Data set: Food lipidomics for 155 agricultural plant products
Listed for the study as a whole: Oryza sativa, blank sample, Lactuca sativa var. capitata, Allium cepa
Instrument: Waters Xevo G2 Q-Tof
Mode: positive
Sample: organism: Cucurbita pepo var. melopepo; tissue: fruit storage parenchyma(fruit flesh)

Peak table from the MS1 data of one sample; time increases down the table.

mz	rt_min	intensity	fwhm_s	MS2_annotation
690.503	6.08	2.7e3	27
835.633	6.08	2.5e3	9
976.777	6.11	4.5e3	6
666.638	6.15	1.3e5	8	C42H84NO4+
696.649	6.15	9.7e4	8
724.688	6.15	5.0e3	8
1194.861	6.15	2.8e3	8
856.701	6.18	5.6e4	6	C53H94NO7+
1046.780	6.18	8.1e3	10
718.627	6.18	3.8e3	6
640.591	6.18	2.5e3	14
861.652	6.19	3.4e3	11
818.690	6.22	1.5e4	15
830.685	6.28	1.6e5	8	C51H88O7 [M+NH4]+
835.640	6.28	1.0e4	8
419.315	6.28	4.0e3	74
678.602	6.28	3.5e3	11
688.490	6.29	3.7e3	206
871.571	6.32	1.2e5	9
668.653	6.32	5.9e4	7
952.777	6.32	3.5e4	7
1054.788	6.32	3.3e4	7
698.662	6.32	1.2e4	6
819.702	6.36	8.7e3	6
844.702	6.36	4.8e3	9
832.700	6.39	2.4e5	9	C51H90O7 [M+NH4]+
1022.783	6.39	2.0e4	9	C59H108NO12+
680.653	6.39	1.1e4	7
884.725	6.39	2.5e3	11
710.664	6.42	3.7e5	7
401.290	6.42	4.9e3	12
648.632	6.42	4.4e3	9
732.648	6.42	4.4e3	7
768.719	6.42	3.2e3	7
815.676	6.42	3.0e3	7
978.777	6.42	2.8e3	11
837.648	6.45	5.5e3	11
1048.799	6.45	4.4e3	11
1074.799	6.48	2.2e3	7
858.714	6.50	8.3e3	9
